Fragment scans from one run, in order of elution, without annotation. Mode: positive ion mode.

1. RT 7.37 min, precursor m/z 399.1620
strong (>30%): 97.0297 102.0575 136.0653 250.1048
medium (5-30%): 298.1062
weak (<5%): 56.0492

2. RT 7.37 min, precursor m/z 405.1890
strong (>30%): 250.1048
medium (5-30%): 70.0678 97.0297 102.0589 119.0362 130.0546 136.0637 147.0863 175.1243 195.0826 213.0975 231.1124 232.0855 264.0996 290.1549 298.1086 405.1875
weak (<5%): 56.0492

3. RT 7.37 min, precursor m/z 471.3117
strong (>30%): 72.0819 471.3164
medium (5-30%): 209.0711 225.1035 273.1190 325.2353 372.2389
weak (<5%): 84.0881 208.0705 227.1132 255.1126 270.0780 291.1373 374.1720 405.2045

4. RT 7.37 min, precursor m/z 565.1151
strong (>30%): 245.0631 258.0639 436.1103 490.1240
medium (5-30%): 72.0855 130.0562 140.0764 184.0754 186.9985 231.0569 243.0542 260.0726 283.0342 286.0354 291.1205 333.0883 361.0821 471.3195

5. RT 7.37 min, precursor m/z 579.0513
strong (>30%): 72.0843 89.9193 97.0325 110.0701 129.0341 135.1015 202.0333 204.0960 227.0815 243.0476 250.1071 268.1346 283.1146 286.0520 310.3744 314.0122 341.1233 565.1781

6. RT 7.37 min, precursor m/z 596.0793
strong (>30%): 97.0284 227.0793 307.0385 405.0206
medium (5-30%): 72.0736 86.0988 156.0794 186.0772 274.9826 291.1205 292.9987 356.9892 357.9298 363.2137 379.1086 412.2279 498.3785 509.2487

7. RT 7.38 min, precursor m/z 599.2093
strong (>30%): 323.0971
medium (5-30%): 56.0471 70.0666 86.0962 129.1012 170.0674 176.0647 199.1075 199.9910 213.0278 214.0731 259.1057 295.1097 330.3597 340.1195 424.1487 452.1594 581.2137

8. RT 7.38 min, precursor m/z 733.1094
strong (>30%): 386.0605 604.0599 733.1001
medium (5-30%): 70.0619 136.0621 199.0659 216.1095 232.0962 242.0627 293.0588 295.0904 301.2616 323.1148 340.0910 375.1867 377.8018 410.0422 426.0089

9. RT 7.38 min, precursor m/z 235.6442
strong (>30%): 70.0666 72.0843 84.0842 129.1091
medium (5-30%): 44.0495 56.0491 82.0693 98.0666 124.0606 147.0863 153.8661 165.1043 197.1372 209.8846

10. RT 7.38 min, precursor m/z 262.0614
strong (>30%): 86.0987 184.9726
medium (5-30%): 60.0837 71.0748 158.9543 202.9812 262.0594
weak (<5%): 84.0829 85.0340 166.9586

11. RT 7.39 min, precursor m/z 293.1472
strong (>30%): 70.0654 71.0724 72.0795 88.0408 116.0740 118.0782 130.0529 136.0522 136.9339 176.0684 178.0788 184.9726 248.1305
medium (5-30%): 44.0514 74.0229 84.0417 86.0974 89.0392

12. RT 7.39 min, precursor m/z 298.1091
strong (>30%): 136.0653 136.9371 239.1219
medium (5-30%): 44.0495 59.0403 61.0133 75.0263 81.0501 83.0641 97.0297 116.0543 117.0816 120.0903 125.0189 126.8293 145.1073 161.9628 262.9337

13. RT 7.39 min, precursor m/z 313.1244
strong (>30%): 41.0423 70.0654 79.0072 85.0431 91.0556 105.0362 111.0764 115.0648 136.0669 137.0358 138.1007 142.8829 156.0284 162.0791 179.0967 180.0817 192.0441 250.0936

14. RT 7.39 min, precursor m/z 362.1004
strong (>30%): 150.0807
medium (5-30%): 129.1043 136.0685 362.1028
weak (<5%): 83.0615 84.0442 86.0974 97.0325 104.1093 147.0931 152.0325 239.1697 240.1400

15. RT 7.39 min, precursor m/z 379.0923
strong (>30%): 167.0748
medium (5-30%): 148.0457 150.0824 180.1118 217.0877
weak (<5%): 56.9237 70.0454 99.0418 105.0521 112.0472 130.0497 147.9431 152.0273 170.0636 175.9640 184.0811 184.9095 205.0668

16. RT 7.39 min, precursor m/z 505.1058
strong (>30%): 152.0620
medium (5-30%): 364.0737
weak (<5%): 170.0709 245.0651

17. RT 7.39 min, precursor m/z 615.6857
strong (>30%): 44.0476 86.1013 103.0394 116.0755 152.0620 217.0856 218.9927 246.7400 290.1117 298.1012 298.9729 300.9908 318.1171 328.8771 364.0630 412.2391 475.0428 603.8040

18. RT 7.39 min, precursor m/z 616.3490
strong (>30%): 70.0630 72.0854 86.0961 101.0448 116.0740 157.0993 174.0657 230.1689 250.9211 318.1547 319.1456 327.8152 356.0709 358.0759 362.1777 367.7891 429.1676 545.0894

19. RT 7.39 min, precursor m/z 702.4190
strong (>30%): 79.0184 86.0974 191.0133 193.1089 195.0668 271.2386 325.8462 383.1360 472.2900 500.2719 504.2215 568.9628 585.3169 604.9234 616.2058 623.2940 636.4145 684.3678

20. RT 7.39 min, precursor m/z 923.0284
strong (>30%): 923.0248
medium (5-30%): 70.0701 77.9688 136.1358 152.0672 178.7865 196.8177 220.1568 257.1457 258.1157 263.2665 297.2089 318.7666 350.1816 358.3871 390.2023 425.4171 702.4268

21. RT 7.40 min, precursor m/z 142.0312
strong (>30%): 44.0514

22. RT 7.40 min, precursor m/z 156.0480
strong (>30%): 83.0629 93.0472 110.0761
medium (5-30%): 56.0513 58.0672 81.0464 82.0554 95.0617
weak (<5%): 68.0509

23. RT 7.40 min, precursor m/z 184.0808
strong (>30%): 86.0988 98.9874 125.0049
medium (5-30%): 45.0353 56.0503 60.0827 71.0749 104.1094 110.0746 166.0684
weak (<5%): 83.0616 184.0794

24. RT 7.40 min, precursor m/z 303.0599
strong (>30%): 86.1014 98.9860 125.0017
medium (5-30%): 45.0249 53.9131 56.0492 57.0500 60.0849 70.0667 71.0749 80.9781 84.0495 95.0644 97.0340 104.1022 151.0448 166.0684 184.0851

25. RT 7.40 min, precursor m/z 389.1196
strong (>30%): 122.0761 123.0563 152.0569
medium (5-30%): 97.0326 129.0613 268.0473
weak (<5%): 70.0655 110.0761 147.0694 170.0730 220.0654

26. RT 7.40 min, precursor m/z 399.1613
strong (>30%): 97.0312 102.0576 136.0671 250.1028
medium (5-30%): 145.0364 298.1088

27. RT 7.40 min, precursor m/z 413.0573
strong (>30%): 97.0312 123.0563 136.0654 250.1028
medium (5-30%): 56.0524 61.0133 74.0617 86.0988 102.0590 157.1030
weak (<5%): 102.9925 119.0286 121.0596 129.0933 130.0547 143.0612 145.0449 175.0221

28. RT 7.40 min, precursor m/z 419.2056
strong (>30%): 149.0308 175.1244 304.1740 402.1834
medium (5-30%): 60.0577 70.0714 71.0867 74.9168 84.0495 85.1054 97.0312 97.9943 102.0562 116.0833 123.0594 160.9879 287.1443 290.1575

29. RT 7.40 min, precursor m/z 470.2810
strong (>30%): 84.0843 208.0686 274.1049
medium (5-30%): 130.0595 142.0310 226.0831 228.0993 238.0845 247.0871 256.0947 291.0871 304.1790 313.1016 386.1215 398.1183 419.2083 434.1376 452.1627

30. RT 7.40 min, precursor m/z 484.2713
strong (>30%): 272.1447 484.2740
medium (5-30%): 62.0950 84.0804 110.0598 111.0454 112.0935 122.0279 130.0531 141.1080 152.0674 157.1118 177.0396 208.0645 274.1235 343.0575 369.2410 386.9947

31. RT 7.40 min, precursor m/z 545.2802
strong (>30%): 301.2033 545.2869
medium (5-30%): 70.0690 104.1008 112.0548 129.0933 136.0704 145.0618 147.0899 152.0587 173.1031 177.0396 200.1243 204.0962 209.1972 484.2740 527.2737 543.0609

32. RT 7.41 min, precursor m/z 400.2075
strong (>30%): 97.0339 136.0686 250.1026 251.1059
medium (5-30%): 56.0502 61.0111 70.0689 98.0346 102.0589 103.0637 127.0906 137.0704 294.1617 299.1237 312.1819 326.1939 329.2061 383.2187

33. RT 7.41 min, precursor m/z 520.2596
strong (>30%): 97.0353 136.0653 167.0731 250.1004 251.1037 266.1751 329.2087 400.2436 457.2028 520.2521
medium (5-30%): 75.0044 89.0592 103.0609 123.0593 133.0868 135.0786 137.0606 145.0329

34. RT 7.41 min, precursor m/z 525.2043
strong (>30%): 120.0488 259.1125 388.1508
medium (5-30%): 99.0558 101.9028 118.8722 123.0577 136.0735 170.0637 195.0414 214.0772 216.9739 218.0517 241.0884 343.1248 370.0350 410.0422 428.0476

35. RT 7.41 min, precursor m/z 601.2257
strong (>30%): 407.2439
medium (5-30%): 137.0540 178.0788 180.0667 189.0895 195.1180 213.1303 233.1186 233.9154 297.1291 298.1134 307.0901 310.1862 315.1638 324.0906 389.2286 504.3101 583.2280

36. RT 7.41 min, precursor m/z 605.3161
strong (>30%): 543.0997 601.3686
medium (5-30%): 56.9958 72.0819 84.0340 128.1178 147.0846 152.0585 156.0864 173.1399 187.7892 199.0797 213.1119 267.0586 270.1057 362.0681 476.1095 587.1648

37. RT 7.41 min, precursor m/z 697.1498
strong (>30%): 605.3073
medium (5-30%): 86.0975 136.0588 138.9675 249.1057 267.0563 294.2701 348.0915 416.1692 452.9516 482.9353 485.0284 515.5985 517.9467 578.9526 594.4202 599.3817 605.1552

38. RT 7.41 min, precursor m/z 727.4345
strong (>30%): 57.9280 87.0756 308.0958 310.1491 324.0881 328.0139 364.0819 386.0356 387.1685 458.4748 470.9168 512.2596 540.2573 633.0723 691.3565 695.1827 696.8585 707.4532

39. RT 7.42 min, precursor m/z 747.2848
strong (>30%): 180.0930
medium (5-30%): 444.0497

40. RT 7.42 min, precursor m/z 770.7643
strong (>30%): 180.1006 427.0131 429.2231 620.0635 746.9241 747.4196 770.7673
medium (5-30%): 70.0666 85.0859 86.0975 164.1054 317.8891 326.0011 444.0467 481.2104 499.7253 525.9542 532.0018

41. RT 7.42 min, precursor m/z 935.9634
strong (>30%): 771.3097
medium (5-30%): 70.0678 132.8890 136.0817 166.0863 238.2513 326.9279 339.6971 405.1507 423.3965 439.3092 495.8936 504.2343 546.0448 567.1978 603.3347 616.2723 770.7556

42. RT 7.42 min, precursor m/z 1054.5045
strong (>30%): 86.0883 158.8339 274.1047 296.0883 383.1720 397.6583 427.9429 444.2481 660.3218 678.2311 793.6424 801.5367 812.4277 822.2714 832.5190 849.1005 862.9408 936.1066

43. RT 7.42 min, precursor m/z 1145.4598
strong (>30%): 204.0900 281.1341 294.8418 420.2675 516.7576 598.2983 863.1018 865.4238 866.7886 918.8029 936.5839 993.9200 1008.1397 1054.5972 1054.8801 1055.0856 1083.0415 1085.5775

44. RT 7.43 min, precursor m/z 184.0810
strong (>30%): 86.1000 98.9858 125.0047
medium (5-30%): 45.0353 60.0837 71.0748 104.1121 166.0664
weak (<5%): 56.0491 184.0792

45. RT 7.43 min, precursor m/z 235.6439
strong (>30%): 70.0654 72.0831 84.0816 129.1043
medium (5-30%): 71.0748 86.1013 98.0624 98.9872 123.0577 125.0047
weak (<5%): 60.0837 130.0513

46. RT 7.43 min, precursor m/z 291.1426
strong (>30%): 70.0666 116.0725
medium (5-30%): 72.0819 88.0408 113.0745 115.0904 131.0453 134.0482 158.0943 159.0819 176.0703 246.1135
weak (<5%): 112.0903 133.0981 228.1033

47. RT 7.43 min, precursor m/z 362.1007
strong (>30%): 150.0807
medium (5-30%): 97.0311 123.0592 147.0846
weak (<5%): 91.9820 129.1091 133.0559 151.1155

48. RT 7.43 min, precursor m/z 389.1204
strong (>30%): 122.0744 152.0568
medium (5-30%): 129.0628 130.0610 170.0709 268.0585
weak (<5%): 101.0576 250.0381

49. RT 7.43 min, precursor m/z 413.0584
strong (>30%): 97.0311 123.0577
medium (5-30%): 41.0378 102.0589 152.0568 217.0981 220.8393 244.1750
weak (<5%): 72.0890 78.0346 86.0974 121.0517 122.0837 130.0546 136.0636 147.1153 179.0384 179.1437

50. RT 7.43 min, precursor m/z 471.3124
strong (>30%): 72.0819 471.3102
medium (5-30%): 70.0666 84.0842 85.0859 126.0613 199.1134 204.0960 208.0704 225.0950 238.0777 291.1347 325.2326 372.2334 374.1718
weak (<5%): 123.0655 183.1575 186.0848

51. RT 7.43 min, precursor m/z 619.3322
strong (>30%): 619.3286
medium (5-30%): 514.2781
weak (<5%): 72.0831 84.0816 92.9875 101.0703 129.1059 173.1029 180.0553 239.1675 240.1400 328.2072 386.1708 471.3163 474.2069 491.2383 601.3271 602.3096

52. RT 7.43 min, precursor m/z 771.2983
strong (>30%): 771.2900
medium (5-30%): 619.3356
weak (<5%): 44.0523 70.0689 120.0888 141.9254 193.2262 211.8724 248.2368 263.0317 290.7033 293.7761 328.1665 328.9205 386.0824 401.9660 407.2381 670.2355

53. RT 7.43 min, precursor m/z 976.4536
strong (>30%): 528.2158 771.3017
medium (5-30%): 136.0768 244.7617 246.0893 246.2260 260.8527 288.1689 315.0614 318.1346 320.1004 413.2270 418.9374 445.1874 449.2263 656.3082 771.4032 814.3995

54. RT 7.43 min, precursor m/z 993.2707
strong (>30%): 976.4518 993.2597
medium (5-30%): 197.1984 219.1675 261.0888 272.1698 274.1488 295.1434 348.0809 360.8203 362.7021 425.8347 439.7982 483.2286 485.9170 499.0657 897.4328 976.8120

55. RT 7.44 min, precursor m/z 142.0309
strong (>30%): 44.0506

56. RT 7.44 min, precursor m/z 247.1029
strong (>30%): 136.0641
medium (5-30%): 148.0650
weak (<5%): 84.0458

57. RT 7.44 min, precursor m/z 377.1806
strong (>30%): 84.0832 88.0425 123.8764 136.0674 147.1192 159.9184 226.1259 230.0802 262.1490 323.9070 324.8942
medium (5-30%): 56.0378 70.0303 76.0391 120.1046 121.0552 122.0732 125.0020

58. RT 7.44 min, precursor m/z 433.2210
strong (>30%): 175.1304 304.1796 433.2226
medium (5-30%): 43.9434 80.0527 92.9336 102.0535 105.8476 116.0699 136.9771 158.1002 165.1175 210.8638 232.1077 232.9541 352.1343 398.1781 416.2020

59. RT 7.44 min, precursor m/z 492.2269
strong (>30%): 110.0748 216.1246 433.2226 492.2278
medium (5-30%): 98.8981 102.0606 112.0610 124.9800 142.0280 149.9194 156.0482 170.0624 175.1229 177.0475 185.0841 199.0288 200.0492 209.0981

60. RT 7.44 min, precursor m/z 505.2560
strong (>30%): 152.0590 364.0857 505.2589
medium (5-30%): 89.9063 97.0328 102.0578 118.0221 124.0422 124.9407 136.0608 137.0676 150.8518 168.0177 170.1412 214.0429 216.1163 456.0360 492.2341

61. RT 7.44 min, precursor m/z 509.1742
strong (>30%): 174.0812 308.1017 344.1081 434.1445
medium (5-30%): 70.0715 103.9290 110.0616 116.0850 152.0642 156.0728 179.0578 189.0379 233.0743 362.1147 364.0857 368.0330 505.2557 509.1741

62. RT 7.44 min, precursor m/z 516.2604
strong (>30%): 401.2323 516.2641
medium (5-30%): 136.0658 175.1229 234.1053 290.1534 499.2401
weak (<5%): 48.0679 50.9983 110.0704 113.0615 115.0426 145.0249 162.0367 166.0669 174.0886 179.0334 204.0886

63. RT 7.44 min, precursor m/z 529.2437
strong (>30%): 187.1125 205.1219
medium (5-30%): 62.9976 89.9050 91.0399 99.0421 103.8860 129.1047 143.9050 204.0987 229.0900 231.0447 238.0460 247.1230 251.0332 254.1648 401.2295 516.2609

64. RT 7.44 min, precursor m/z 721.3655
strong (>30%): 72.0845 76.9856 135.8789 137.1301 138.0599 151.9810 186.0778 205.1320 280.8664 300.1731 367.8524 386.0451 387.1559 394.2422 448.9241 450.4947 471.3209 476.2674

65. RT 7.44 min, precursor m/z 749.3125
strong (>30%): 204.0947 366.1562 528.2047
medium (5-30%): 138.0582 168.0724 186.0854 222.0970 386.0589 450.1548 466.0088 546.0399 587.2484 721.3537 731.3112 749.3096
weak (<5%): 166.9991 180.0993 182.1002

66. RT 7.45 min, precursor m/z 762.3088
strong (>30%): 204.0966 309.1436
medium (5-30%): 106.0516 126.0586 186.0816 274.1032 292.1173 366.1562 471.2111 657.2650
weak (<5%): 453.1893

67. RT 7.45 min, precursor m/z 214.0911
strong (>30%): 56.0544 56.9174 67.0598 72.0819 83.0641 93.0458 95.0630 98.9901 110.0657 125.0032 130.0113 139.1001 149.8536 154.0266 154.9367 164.1415 194.8746 196.9657

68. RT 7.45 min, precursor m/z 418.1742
strong (>30%): 70.0713 71.9150 75.0567 90.8962 101.0152 109.1079 110.0642 111.9357 127.0875 129.0676 146.0315 153.0775 169.0627 172.1133 175.1224 186.0964 189.0837 272.1375

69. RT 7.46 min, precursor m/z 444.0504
strong (>30%): 152.0603
weak (<5%): 97.0408 135.0312 172.1244 198.0816 246.0982 264.1179 346.0363

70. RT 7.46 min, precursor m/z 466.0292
strong (>30%): 44.0486 142.0326 152.0586 216.0868 223.1406 368.0318
medium (5-30%): 70.0631 71.9007 85.9463 116.0726 120.0873 130.0963 164.0892 174.0491 192.9626 195.0944 198.9529 206.0663

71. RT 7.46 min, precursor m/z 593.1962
strong (>30%): 243.0388 287.0488 317.1003 575.2390 593.2045
medium (5-30%): 102.0575 120.0827 123.8385 142.0276 178.9670 184.0773 198.8498 204.9301 210.7611 224.0884 288.0640 289.0285 305.0568

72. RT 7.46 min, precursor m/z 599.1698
strong (>30%): 56.9736 61.0847 155.9126 184.0754 204.0900 274.9826 285.1709 323.1350 328.1182 355.0826 368.8195 373.2076 395.0786 402.9839 449.0776 470.1151 507.1071 524.1381

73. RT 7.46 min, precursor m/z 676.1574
strong (>30%): 79.0184 84.0572 86.0310 115.8622 123.0609 176.0498 189.0566 202.7971 216.1054 230.1306 234.0960 247.1112 279.0056 303.1404 345.0905 413.0329 596.1827 676.1575

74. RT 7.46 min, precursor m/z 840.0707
strong (>30%): 91.0557 136.0817 177.1012 182.9826 195.7840 319.1056 341.1519 350.4080 354.2092 357.1804 360.1587 374.0361 415.1950 430.0504 432.2244 643.9817 676.3914 822.0217

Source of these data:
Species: Homo sapiens
Instrument: ABI Sciex 6600 TripleTOF
Sample: genotype: wild type; strain: MCF-7; material: breast cancer cells; chromatography: Reversed phase; ACQUITY UPLC BEH Amide (100 x 2.1mm,1.7um)
Data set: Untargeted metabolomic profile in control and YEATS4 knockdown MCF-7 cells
